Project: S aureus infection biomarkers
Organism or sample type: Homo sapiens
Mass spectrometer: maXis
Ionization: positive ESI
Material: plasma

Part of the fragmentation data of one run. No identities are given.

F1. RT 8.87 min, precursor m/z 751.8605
m/z 184.0719(999); 751.8600(407); 361.2731(169); 147.0469(65); 119.0537(47); 392.2905(45); 189.0955(40); 611.5331(38); 163.0759(35); 177.1120(31); 362.2666(27); 203.1823(27); 167.0576(27); 251.1319(26).

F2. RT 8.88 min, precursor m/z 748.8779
m/z 184.0719(999); 147.0470(146); 361.2755(114); 133.0838(96); 177.1075(87); 251.1284(73); 604.5361(66); 163.0775(65); 119.0485(61); 185.0767(60); 207.1039(59); 605.5388(55); 203.1828(40); 299.0670(39).

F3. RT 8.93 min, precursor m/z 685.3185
m/z 685.3195(999); 184.0709(739); 167.0502(198); 207.1048(143); 119.0529(138); 133.0836(109); 147.0464(103); 177.1147(96); 239.0928(68); 359.0230(65); 311.3219(57); 87.0443(56); 104.1099(54); 293.1799(53).

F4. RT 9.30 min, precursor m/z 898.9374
m/z 898.9368(999); 184.0720(110); 133.0846(107); 119.0501(72); 177.1087(67); 207.1055(60); 147.0439(46); 251.1288(45); 163.0755(43); 188.0995(42); 189.0958(38); 305.9775(34); 166.0883(34); 283.9968(29).

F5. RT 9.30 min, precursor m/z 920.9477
m/z 920.9474(999); 133.0844(485); 184.0757(194); 119.0542(182); 251.1311(115); 207.1012(114); 189.0901(110); 163.0782(109); 177.1118(106); 305.9765(96); 175.0925(95); 148.0488(87); 115.0721(84); 147.0462(81).

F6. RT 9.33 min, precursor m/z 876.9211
m/z 184.0717(999); 876.9208(540); 133.0842(88); 177.1099(53); 147.0466(47); 185.0751(40); 305.9857(36); 119.0508(35); 163.0773(30); 167.0547(28); 144.0771(28); 207.1053(26); 189.0933(25); 251.1306(21).

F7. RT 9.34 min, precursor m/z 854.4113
m/z 854.4053(999); 184.0726(518); 133.0849(77); 177.1119(54); 147.0462(54); 119.0518(51); 305.9790(44); 207.1031(43); 185.0768(38); 221.1357(34); 251.1344(34); 163.0759(25); 159.1016(25); 89.0577(25).

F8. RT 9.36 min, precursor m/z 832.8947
m/z 184.0721(999); 832.8959(642); 133.0865(45); 185.0762(39); 124.9983(27); 177.1111(26); 119.0520(24); 251.1312(18); 773.5092(17); 647.5052(17); 159.1012(16); 147.0472(16); 649.5125(15); 575.5005(14).

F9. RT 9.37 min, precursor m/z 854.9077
m/z 184.0721(999); 854.9141(261); 305.9795(160); 185.0744(107); 133.0855(78); 163.0753(57); 207.1043(44); 119.0495(39); 177.1062(36); 166.0875(36); 145.0679(30); 251.1244(30); 355.0650(28); 147.0485(27).

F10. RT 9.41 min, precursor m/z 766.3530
m/z 184.0720(999); 766.3525(437); 627.5306(96); 185.0746(72); 625.5201(53); 341.3024(32); 628.5349(29); 339.2873(28); 133.0863(24); 186.0762(21); 207.1021(18); 203.1792(18); 626.5256(14); 147.0473(14).

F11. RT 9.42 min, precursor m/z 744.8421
m/z 184.0718(999); 744.8391(462); 603.5381(60); 185.0755(52); 601.5181(38); 604.5359(25); 385.2741(25); 119.0521(21); 239.0938(20); 600.4970(18); 605.5435(18); 163.0759(16); 89.0582(15); 147.0474(14).

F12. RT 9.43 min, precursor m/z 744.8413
m/z 184.0722(999); 744.8425(254); 603.5331(74); 185.0742(50); 385.2731(41); 604.5353(31); 601.5132(25); 133.0840(20); 605.5443(20); 600.5047(19); 124.9985(19); 119.0535(15); 167.0583(14); 177.1112(12).

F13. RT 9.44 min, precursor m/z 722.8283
m/z 184.0719(999); 722.8273(399); 185.0755(73); 147.0459(32); 207.1036(32); 184.0347(25); 163.0790(24); 186.0793(23); 145.0713(22); 89.0590(19); 299.0565(19); 133.0851(19); 720.5455(18); 125.0009(16).

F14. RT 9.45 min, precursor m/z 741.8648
m/z 184.0729(999); 599.5018(221); 313.2734(151); 603.5338(131); 600.5045(125); 207.1032(103); 601.5192(96); 314.2732(69); 147.0445(61); 185.0800(61); 203.1772(51); 167.0575(48); 119.0498(45); 163.0758(38).

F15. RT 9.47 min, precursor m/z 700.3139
m/z 184.0715(999); 700.3127(149); 119.0487(29); 339.2842(28); 225.0371(23); 299.0594(22); 207.1000(22); 124.9993(20); 163.0763(20); 177.1127(17); 133.0825(14); 135.1168(14); 151.1416(13); 189.0928(13).

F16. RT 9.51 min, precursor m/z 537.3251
m/z 309.1031(999); 253.0413(993); 365.1676(942); 282.2793(269); 366.1715(221); 310.1082(170); 254.0446(129); 499.2617(100); 421.2345(77); 147.1154(59); 283.2818(58); 256.2674(56); 299.3017(56); 271.0472(50).

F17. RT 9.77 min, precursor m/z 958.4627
m/z 958.4543(999); 133.0831(260); 207.1071(153); 147.0468(117); 177.1087(116); 184.0719(104); 189.0871(97); 233.1167(72); 251.0595(62); 225.0423(61); 299.0601(60); 163.0763(60); 296.1622(57); 159.1049(53).

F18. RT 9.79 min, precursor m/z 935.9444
m/z 935.9458(999); 133.0820(181); 177.1106(177); 305.9790(136); 147.0464(97); 144.0737(89); 251.1298(76); 163.0742(71); 189.0905(69); 89.0597(67); 166.0883(65); 149.0451(63); 207.1093(61); 295.1594(55).

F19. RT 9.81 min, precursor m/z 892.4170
m/z 892.4168(999); 133.0866(71); 207.1016(62); 119.0504(50); 147.0457(50); 305.9829(37); 184.0737(36); 159.1008(34); 189.0905(29); 188.1080(28); 89.0587(27); 177.1093(26); 163.0793(26); 251.1284(25).

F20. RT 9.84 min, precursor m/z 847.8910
m/z 847.8902(999); 184.0726(108); 133.0830(53); 119.0524(46); 163.0776(44); 207.1025(41); 147.0463(37); 177.1104(27); 239.0909(26); 233.1104(22); 185.0718(21); 115.0755(20); 167.0537(20); 189.0943(20).

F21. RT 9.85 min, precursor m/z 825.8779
m/z 825.8785(999); 184.0720(166); 133.0831(70); 147.0491(56); 207.1056(39); 189.0940(28); 251.1306(25); 167.0550(22); 208.1033(22); 300.0644(21); 163.0761(20); 203.0975(20); 177.1117(20); 89.0578(18).

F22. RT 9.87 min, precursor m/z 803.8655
m/z 803.8680(999); 184.0742(522); 621.4836(143); 146.9837(141); 745.4731(93); 133.0872(81); 623.5120(81); 599.5077(64); 622.4882(59); 747.4905(55); 147.0511(40); 119.0528(36); 299.0622(36); 251.1316(36).

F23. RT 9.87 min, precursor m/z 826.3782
m/z 826.3760(999); 184.0726(757); 133.0842(103); 207.0986(84); 147.0461(82); 167.0517(64); 251.1291(64); 177.1193(58); 299.0664(55); 822.6276(49); 647.4864(48); 119.0512(46); 305.1591(44).

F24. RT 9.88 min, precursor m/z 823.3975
m/z 184.0715(999); 185.0767(154); 163.0762(127); 207.1021(110); 133.0866(81); 147.0466(70); 299.0639(70); 119.0522(64); 159.1060(57); 89.0571(53); 251.1299(48); 239.0930(40); 177.1126(39); 572.4634(35).

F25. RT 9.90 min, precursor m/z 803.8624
m/z 184.0730(999); 146.9809(330); 621.4830(238); 745.4794(148); 803.8688(132); 622.4840(118); 747.4872(109); 623.5032(107); 133.0816(83); 185.0741(66); 599.4979(55); 746.4792(55); 167.0548(54); 86.0991(53).

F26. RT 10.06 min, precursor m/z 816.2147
m/z 184.0714(999); 299.0614(153); 355.0675(120); 239.0944(86); 285.0069(54); 185.0762(51); 359.0170(44); 167.0481(43); 221.0805(36); 356.0687(34); 357.0612(34); 186.0706(33); 225.0359(32); 415.0367(26).

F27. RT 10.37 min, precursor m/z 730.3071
m/z 184.0728(999); 730.3169(121); 185.0807(58); 728.6092(54); 186.0862(49).

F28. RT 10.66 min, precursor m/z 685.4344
m/z 685.4335(999); 683.5431(11).

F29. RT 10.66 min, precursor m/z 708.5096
m/z 551.3254(999); 607.3884(885); 495.2653(816); 663.4548(470); 608.3991(361); 496.2688(263); 552.3281(261); 664.4623(247); 439.2072(228); 551.2698(127); 639.5058(79); 440.2115(78); 609.3856(76); 552.2644(53).

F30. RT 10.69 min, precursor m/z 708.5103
m/z 551.3274(999); 495.2635(964); 607.3896(683); 552.3317(450); 663.4548(338); 496.2668(301); 608.3959(262); 439.2025(239); 664.4510(203); 440.2050(143); 609.3980(75); 497.2637(72); 383.1366(62); 553.3208(56).
